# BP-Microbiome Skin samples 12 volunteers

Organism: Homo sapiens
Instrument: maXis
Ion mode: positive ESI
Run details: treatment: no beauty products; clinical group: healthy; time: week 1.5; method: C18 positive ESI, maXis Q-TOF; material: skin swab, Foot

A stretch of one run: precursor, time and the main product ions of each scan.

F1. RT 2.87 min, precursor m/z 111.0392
• 88.006 / 3582
• 88.021 / 4121
• 96.008 / 3445
• 99.015 / 10000
• 101.946 / 2634

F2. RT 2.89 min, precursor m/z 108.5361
• 98.511 / 10000
• 98.634 / 1549

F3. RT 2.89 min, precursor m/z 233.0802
• 108.090 / 3362
• 119.090 / 6108
• 126.965 / 5220
• 157.119 / 3806
• 162.099 / 3186
• 181.041 / 3452
• 202.076 / 2478
• 215.127 / 3894
• 217.108 / 3894
• 233.077 / 10000

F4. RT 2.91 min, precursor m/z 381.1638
• 158.080 / 5762
• 169.947 / 5327
• 175.144 / 6846
• 200.094 / 5762
• 249.146 / 5542
• 255.039 / 7393
• 258.089 / 8262
• 317.068 / 5977
• 323.132 / 6523
• 329.994 / 6523
• 337.154 / 5762
• 340.029 / 5654
• 346.160 / 5762
• 358.082 / 7500
• 363.154 / 6846
• 363.212 / 6523
• 379.193 / 5762
• 381.163 / 10000

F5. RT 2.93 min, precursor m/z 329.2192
• 93.067 / 3945
• 95.091 / 3809
• 105.032 / 4014
• 125.061 / 3674
• 149.059 / 7617
• 151.040 / 6938
• 155.106 / 4219
• 175.121 / 7617
• 210.075 / 3945
• 215.057 / 3538
• 221.099 / 3469
• 222.049 / 3809
• 227.102 / 4082
• 232.189 / 3674
• 286.077 / 4897
• 287.128 / 3674
• 311.137 / 3674
• 329.218 / 10000

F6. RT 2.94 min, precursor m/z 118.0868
• 89.069 / 1421
• 118.086 / 10000

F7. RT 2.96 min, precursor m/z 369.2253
• 109.070 / 4753
• 116.073 / 3770
• 120.077 / 5083
• 147.073 / 5737
• 153.086 / 3936
• 167.924 / 4426
• 182.064 / 3196
• 187.115 / 3936
• 209.154 / 4426
• 214.923 / 3606
• 227.125 / 3770
• 260.943 / 3936
• 265.140 / 4836
• 269.989 / 4836
• 310.200 / 3689
• 351.208 / 3362
• 367.199 / 7622
• 369.223 / 10000

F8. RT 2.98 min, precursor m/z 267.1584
• 99.080 / 3617
• 109.060 / 3384
• 115.074 / 3691
• 131.088 / 3923
• 133.062 / 3691
• 170.074 / 3307
• 187.074 / 6693
• 190.058 / 4232
• 192.077 / 3770
• 193.087 / 4922
• 203.137 / 3154
• 220.136 / 4001
• 231.100 / 3231
• 233.160 / 5153
• 249.110 / 10000
• 250.112 / 6924
• 250.949 / 5306
• 251.196 / 3691

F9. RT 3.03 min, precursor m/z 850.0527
• 119.049 / 6611
• 230.931 / 4050
• 236.964 / 5205
• 271.137 / 4629
• 322.943 / 4875
• 341.200 / 4214
• 341.901 / 4463
• 387.102 / 4297
• 523.248 / 4133
• 583.981 / 5039
• 589.147 / 5454
• 639.207 / 4712
• 677.122 / 4214
• 757.246 / 4133
• 767.114 / 6777
• 807.996 / 9834
• 823.122 / 4629
• 850.044 / 10000

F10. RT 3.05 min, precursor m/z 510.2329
• 151.085 / 1763
• 163.075 / 1732
• 175.075 / 1671
• 181.051 / 5195
• 199.069 / 1611
• 219.102 / 1671
• 267.155 / 10000
• 274.924 / 1671
• 283.099 / 1824
• 325.089 / 1611
• 325.133 / 1671
• 343.103 / 2522
• 390.147 / 1915
• 391.168 / 2189
• 408.189 / 1642
• 419.154 / 1946
• 451.185 / 1611
• 451.252 / 2189

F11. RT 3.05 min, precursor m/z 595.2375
• 167.071 / 2930
• 181.086 / 2827
• 185.054 / 2827
• 219.095 / 2878
• 233.087 / 4292
• 233.119 / 7930
• 245.152 / 2878
• 252.076 / 2676
• 305.085 / 2778
• 338.115 / 3232
• 351.181 / 3030
• 371.147 / 2878
• 372.109 / 3181
• 415.177 / 6060
• 416.183 / 3081
• 417.196 / 10000
• 424.216 / 3030
• 527.248 / 2727

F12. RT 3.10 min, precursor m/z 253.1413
• 111.089 / 6880
• 111.133 / 1376
• 209.125 / 4954
• 215.107 / 4587
• 222.072 / 5044
• 233.117 / 5415
• 245.089 / 7798
• 253.143 / 10000

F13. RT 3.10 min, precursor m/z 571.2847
• 127.050 / 5371
• 164.011 / 3359
• 165.056 / 4031
• 177.088 / 4253
• 225.060 / 4329
• 285.126 / 4104
• 309.145 / 10000
• 318.975 / 4180
• 360.056 / 3582
• 405.187 / 5674
• 406.202 / 3955
• 407.218 / 3582
• 424.204 / 3508
• 438.090 / 4329
• 549.219 / 4851
• 568.775 / 3879
• 569.198 / 4626
• 569.278 / 3433

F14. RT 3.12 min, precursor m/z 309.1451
• 123.115 / 5057
• 125.135 / 7055
• 153.165 / 8468
• 165.021 / 5999
• 175.070 / 5293
• 175.136 / 5646
• 179.200 / 2588
• 193.848 / 2235
• 194.879 / 2117
• 229.050 / 7761
• 229.119 / 2352
• 233.163 / 6586
• 234.059 / 10000
• 248.080 / 6942
• 257.151 / 7528
• 291.184 / 4001
• 292.141 / 6116
• 307.150 / 7175

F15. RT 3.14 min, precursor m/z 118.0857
• 107.020 / 2273
• 118.086 / 10000

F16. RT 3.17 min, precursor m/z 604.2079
• 165.087 / 1516
• 167.072 / 1918
• 181.070 / 1208
• 197.085 / 1445
• 206.099 / 1849
• 257.071 / 1256
• 278.120 / 1659
• 299.055 / 1398
• 320.020 / 1611
• 360.101 / 1588
• 392.018 / 1374
• 405.110 / 1350
• 426.134 / 1754
• 440.172 / 1469
• 502.026 / 1374
• 586.351 / 1350
• 594.825 / 1445
• 604.206 / 10000

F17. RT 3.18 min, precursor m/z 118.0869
• 91.059 / 2603
• 118.086 / 10000

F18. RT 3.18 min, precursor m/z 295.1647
• 95.083 / 2625
• 99.043 / 1901
• 101.061 / 2715
• 107.966 / 1810
• 111.043 / 2307
• 121.044 / 2172
• 139.049 / 2671
• 181.088 / 2307
• 189.078 / 2942
• 221.122 / 2126
• 252.155 / 2671
• 259.045 / 2625
• 267.050 / 1448
• 276.191 / 2126
• 277.153 / 1991
• 278.180 / 2262
• 279.239 / 1991
• 295.169 / 10000

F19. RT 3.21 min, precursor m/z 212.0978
• 106.070 / 2430
• 121.109 / 3317
• 123.077 / 935
• 127.111 / 2337
• 149.061 / 3130
• 166.993 / 1356
• 167.106 / 1822
• 177.014 / 2010
• 178.918 / 280
• 179.112 / 3600
• 194.166 / 2992
• 195.124 / 4206
• 204.207 / 4206
• 207.058 / 1636
• 212.096 / 10000

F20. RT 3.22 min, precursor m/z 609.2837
• 167.070 / 1680
• 182.054 / 1437
• 190.058 / 1517
• 205.088 / 3008
• 206.089 / 1653
• 233.078 / 10000
• 233.111 / 1355
• 234.080 / 2954
• 239.131 / 1788
• 280.050 / 1409
• 309.167 / 1382
• 337.168 / 1382
• 367.213 / 1464
• 421.182 / 4065
• 422.217 / 1517
• 423.153 / 1409
• 503.601 / 1409
• 607.224 / 1788

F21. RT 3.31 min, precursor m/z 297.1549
• 109.064 / 5332
• 114.069 / 4148
• 133.066 / 10000
• 154.096 / 5039
• 162.094 / 4148
• 177.096 / 3926
• 194.945 / 4666
• 199.077 / 5332
• 238.057 / 5259
• 245.121 / 3853
• 246.857 / 4221
• 253.131 / 4148
• 261.190 / 3853
• 263.128 / 3777
• 276.145 / 4592
• 277.124 / 3853
• 279.120 / 4592
• 279.178 / 4443

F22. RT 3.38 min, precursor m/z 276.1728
• 91.029 / 5161
• 150.124 / 5376
• 152.092 / 4302
• 163.810 / 2151
• 175.159 / 2581
• 179.104 / 5483
• 179.160 / 7744
• 191.084 / 4302
• 193.129 / 5054
• 218.123 / 5913
• 220.942 / 3765
• 232.179 / 10000
• 234.096 / 6880
• 234.187 / 2581
• 261.103 / 4409
• 261.235 / 5376
• 276.172 / 4302

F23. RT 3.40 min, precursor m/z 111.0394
• 97.027 / 8506
• 99.023 / 10000

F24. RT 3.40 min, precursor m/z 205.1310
• 164.044 / 4473
• 170.113 / 3684
• 171.136 / 5176
• 175.130 / 5615
• 181.046 / 5703
• 183.018 / 4561
• 205.133 / 10000

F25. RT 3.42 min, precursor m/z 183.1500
• 97.968 / 8477
• 100.076 / 5254
• 112.955 / 4407
• 113.968 / 3052
• 123.086 / 6104
• 131.973 / 5171
• 133.021 / 1949
• 137.131 / 5425
• 156.137 / 9409
• 157.142 / 4238
• 159.827 / 1356
• 159.968 / 10000
• 165.087 / 2119
• 174.973 / 4067
• 183.153 / 6611

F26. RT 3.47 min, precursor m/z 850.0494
• 205.052 / 1942
• 228.917 / 2554
• 299.056 / 2661
• 299.929 / 2627
• 359.947 / 3022
• 373.129 / 1942
• 375.218 / 2014
• 391.924 / 1907
• 407.194 / 2195
• 416.136 / 2123
• 431.949 / 2158
• 503.167 / 1979
• 675.984 / 3274
• 753.307 / 1979
• 808.000 / 10000
• 809.005 / 1979
• 831.786 / 2051
• 850.054 / 2698

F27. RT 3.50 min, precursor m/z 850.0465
• 175.995 / 3193
• 208.066 / 3555
• 269.940 / 3313
• 302.932 / 3071
• 319.942 / 3132
• 368.983 / 3977
• 377.049 / 3916
• 415.038 / 4158
• 422.977 / 3013
• 568.600 / 3916
• 583.996 / 3132
• 629.409 / 2952
• 641.556 / 3313
• 653.286 / 2952
• 807.991 / 10000
• 809.009 / 5903
• 811.021 / 3013
• 850.036 / 3855

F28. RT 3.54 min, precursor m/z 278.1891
• 93.074 / 6328
• 100.989 / 4312
• 117.893 / 551
• 141.025 / 3027
• 184.130 / 10000
• 205.086 / 4221
• 211.073 / 5415
• 217.082 / 6240
• 217.965 / 7158
• 232.174 / 6055
• 233.126 / 4587
• 260.121 / 2935
• 278.187 / 3394

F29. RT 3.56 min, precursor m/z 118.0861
• 107.020 / 3157
• 118.087 / 10000

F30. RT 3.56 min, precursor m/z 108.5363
• 86.004 / 10000
• 87.004 / 7598
• 99.011 / 8398

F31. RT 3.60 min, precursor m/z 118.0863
• 93.112 / 1636
• 118.087 / 10000

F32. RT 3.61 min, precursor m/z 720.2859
• 163.184 / 3757
• 168.071 / 3691
• 181.049 / 10000
• 221.122 / 3892
• 254.125 / 4631
• 257.106 / 4026
• 285.113 / 3557
• 287.114 / 3691
• 301.015 / 4229
• 331.147 / 3757
• 333.169 / 3623
• 343.103 / 4026
• 344.098 / 3623
• 389.193 / 3557
• 433.268 / 3423
• 459.887 / 4160
• 625.783 / 3423
• 678.229 / 3757

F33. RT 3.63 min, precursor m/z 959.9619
• 203.064 / 4521
• 218.755 / 6001
• 231.061 / 4956
• 287.090 / 4521
• 323.157 / 3652
• 493.109 / 3740
• 500.971 / 3914
• 540.111 / 3740
• 559.032 / 4871
• 716.277 / 4521
• 720.247 / 4348
• 837.074 / 4260
• 872.021 / 3652
• 938.967 / 3740
• 941.478 / 4871
• 957.963 / 7393
• 958.001 / 5220
• 959.962 / 10000

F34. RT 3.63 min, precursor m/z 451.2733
• 139.037 / 4695
• 225.110 / 7144
• 237.089 / 4795
• 245.142 / 5815
• 249.152 / 4795
• 284.110 / 5205
• 337.168 / 4695
• 374.948 / 4592
• 385.160 / 4592
• 391.231 / 5815
• 393.199 / 4795
• 406.067 / 5815
• 406.195 / 4387
• 417.215 / 4695
• 418.215 / 5308
• 433.272 / 5410
• 436.028 / 4795
• 449.177 / 10000

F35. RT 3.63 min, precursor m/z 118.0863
• 118.033 / 2201
• 118.087 / 10000
• 118.107 / 2426

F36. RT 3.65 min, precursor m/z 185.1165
• 124.944 / 3784
• 126.062 / 4233
• 162.001 / 1982
• 163.113 / 6309
• 165.113 / 3875
• 167.103 / 5767
• 181.127 / 10000

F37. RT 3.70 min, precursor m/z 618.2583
• 133.087 / 1367
• 147.056 / 1581
• 173.016 / 1611
• 189.130 / 1611
• 250.085 / 1520
• 252.095 / 1367
• 317.153 / 1398
• 372.842 / 1458
• 400.156 / 1733
• 405.090 / 1489
• 421.237 / 1611
• 442.290 / 1398
• 447.111 / 1611
• 456.016 / 1853
• 521.272 / 1398
• 615.231 / 1915
• 615.265 / 2218
• 618.262 / 10000

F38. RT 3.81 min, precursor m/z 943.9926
• 205.074 / 2197
• 207.143 / 2734
• 218.056 / 2825
• 226.117 / 2781
• 325.234 / 2422
• 353.148 / 2288
• 383.169 / 2422
• 387.152 / 3005
• 483.244 / 2466
• 485.230 / 2242
• 552.499 / 2332
• 628.870 / 2734
• 682.471 / 2466
• 716.911 / 2197
• 853.227 / 2197
• 857.902 / 2512
• 942.315 / 2242
• 943.992 / 10000

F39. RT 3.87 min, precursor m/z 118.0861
• 99.007 / 2644
• 118.086 / 10000

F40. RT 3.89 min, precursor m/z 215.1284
• 85.877 / 3538
• 97.102 / 3743
• 101.021 / 2820
• 109.101 / 3486
• 123.081 / 2410
• 123.124 / 2563
• 124.955 / 2922
• 131.975 / 2563
• 133.099 / 3538
• 151.080 / 2512
• 151.116 / 3743
• 155.040 / 2666
• 167.947 / 2410
• 169.122 / 2666
• 170.124 / 2512
• 176.148 / 2717
• 197.114 / 4666
• 215.132 / 10000

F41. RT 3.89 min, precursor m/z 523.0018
• 102.067 / 3938
• 124.083 / 5195
• 133.085 / 5195
• 139.049 / 4409
• 143.070 / 4172
• 176.103 / 4253
• 193.126 / 4802
• 281.026 / 5039
• 323.769 / 6533
• 330.138 / 4409
• 344.881 / 4094
• 433.935 / 4172
• 469.245 / 4409
• 487.330 / 4016
• 507.494 / 4331
• 511.703 / 4568
• 512.486 / 4802
• 521.319 / 10000

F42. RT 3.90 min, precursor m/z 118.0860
• 115.898 / 4026
• 115.937 / 503
• 118.088 / 10000

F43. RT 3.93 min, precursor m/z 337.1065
• 95.089 / 4102
• 107.045 / 3740
• 117.089 / 4390
• 120.081 / 4172
• 121.083 / 3311
• 125.093 / 3525
• 151.112 / 3022
• 191.068 / 4604
• 206.043 / 4246
• 263.060 / 3740
• 272.165 / 3237
• 273.170 / 3958
• 281.172 / 4390
• 290.187 / 3022
• 320.287 / 3167
• 321.113 / 3381
• 327.064 / 4749
• 337.105 / 10000

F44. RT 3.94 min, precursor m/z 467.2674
• 140.052 / 6028
• 167.072 / 10000
• 194.061 / 6510
• 196.143 / 5303
• 233.193 / 4821
• 241.057 / 6868
• 243.120 / 5303
• 250.113 / 6147
• 255.172 / 4821
• 259.118 / 4940
• 272.096 / 4458
• 329.138 / 4701
• 407.218 / 7351
• 409.198 / 4581
• 413.241 / 6749
• 424.826 / 8318
• 452.283 / 4701
• 465.253 / 5904

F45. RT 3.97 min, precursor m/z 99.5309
• 79.015 / 6035
• 88.021 / 10000
• 90.525 / 5137
• 91.321 / 1351
• 92.071 / 5405
• 99.530 / 5854

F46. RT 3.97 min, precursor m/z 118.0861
• 86.216 / 468
• 118.086 / 10000

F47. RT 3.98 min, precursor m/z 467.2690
• 117.089 / 3774
• 135.095 / 3459
• 155.176 / 5156
• 163.078 / 3835
• 169.127 / 4214
• 189.113 / 7295
• 235.164 / 4277
• 246.158 / 3711
• 249.146 / 3584
• 255.140 / 3774
• 415.126 / 3835
• 429.185 / 3523
• 431.086 / 4653
• 433.276 / 3774
• 448.225 / 3711
• 465.243 / 5532
• 465.274 / 4150
• 467.270 / 10000

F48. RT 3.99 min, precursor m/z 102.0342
• 79.016 / 10000
• 79.036 / 3644
• 88.019 / 5045
• 97.026 / 7101

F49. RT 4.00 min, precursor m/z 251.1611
• 165.138 / 2177
• 212.992 / 1476
• 222.941 / 1550
• 233.090 / 2399
• 233.157 / 1512
• 234.942 / 1476
• 235.113 / 2067
• 235.186 / 1512
• 237.855 / 1624
• 241.267 / 2140
• 243.921 / 886
• 251.163 / 10000

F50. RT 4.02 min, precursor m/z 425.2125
• 109.066 / 1827
• 140.042 / 2473
• 171.100 / 1577
• 173.095 / 1827
• 192.105 / 1542
• 211.073 / 2939
• 232.086 / 1685
• 264.842 / 1827
• 265.105 / 1613
• 271.162 / 1542
• 288.199 / 2725
• 309.213 / 1685
• 360.334 / 1613
• 387.062 / 1685
• 388.193 / 1613
• 407.213 / 1792
• 423.211 / 3369
• 425.216 / 10000

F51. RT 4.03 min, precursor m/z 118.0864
• 117.145 / 1528
• 118.033 / 1125
• 118.086 / 10000

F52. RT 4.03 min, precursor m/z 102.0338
• 88.029 / 10000
• 91.021 / 6419
• 97.029 / 9256
• 100.024 / 7314

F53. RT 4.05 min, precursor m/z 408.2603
• 91.057 / 2942
• 125.098 / 6323
• 165.087 / 2549
• 169.101 / 2598
• 171.105 / 2549
• 189.118 / 2646
• 199.128 / 2942
• 203.128 / 3430
• 204.130 / 2695
• 217.141 / 2646
• 227.132 / 2549
• 229.128 / 3088
• 232.125 / 2695
• 245.137 / 2549
• 355.207 / 3481
• 373.221 / 10000
• 374.232 / 3774
• 391.238 / 3186

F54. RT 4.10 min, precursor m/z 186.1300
• 97.995 / 2795
• 127.095 / 10000
• 143.091 / 3728
• 143.994 / 4067
• 145.100 / 5254
• 153.054 / 5083
• 157.054 / 3474
• 163.012 / 4492
• 163.116 / 6016
• 164.046 / 1356
• 164.118 / 1356
• 167.108 / 4661
• 169.994 / 6865
• 186.128 / 7627

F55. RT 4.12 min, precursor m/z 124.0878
• 90.023 / 10000
• 91.024 / 7437
• 100.035 / 1154
• 106.993 / 8076
• 122.021 / 7437
• 124.090 / 7949

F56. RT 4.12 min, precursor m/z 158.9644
• 141.959 / 6055
• 142.056 / 6841
• 151.064 / 10000

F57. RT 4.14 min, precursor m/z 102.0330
• 79.020 / 10000
• 84.956 / 2922
• 88.024 / 8462
• 91.025 / 7998
• 97.025 / 5229

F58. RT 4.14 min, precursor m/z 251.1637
• 93.028 / 7801
• 133.099 / 5428
• 146.103 / 8479
• 163.116 / 10000
• 173.100 / 6781
• 173.132 / 8138
• 193.116 / 6612
• 205.043 / 7801
• 215.145 / 9663
• 233.157 / 9663
• 248.008 / 4918

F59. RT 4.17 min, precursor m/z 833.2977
• 167.070 / 4609
• 218.094 / 4375
• 257.042 / 3984
• 268.149 / 4297
• 278.193 / 4297
• 311.124 / 4062
• 366.169 / 4688
• 413.204 / 4609
• 435.277 / 4297
• 478.923 / 5234
• 498.172 / 4688
• 522.975 / 4531
• 565.210 / 4141
• 602.344 / 3984
• 614.909 / 5625
• 653.631 / 10000
• 699.205 / 3984
• 831.276 / 6250

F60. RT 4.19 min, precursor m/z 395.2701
• 99.007 / 1102
• 105.075 / 1736
• 118.087 / 10000
• 119.089 / 2231
• 133.106 / 2039
• 167.042 / 1377
• 204.119 / 1791
• 205.100 / 1212
• 233.138 / 1791
• 254.115 / 1322
• 265.095 / 1074
• 278.207 / 1405
• 294.094 / 1405
• 333.168 / 1405
• 377.327 / 1653
• 379.248 / 1102
• 393.219 / 1322
• 395.271 / 1157
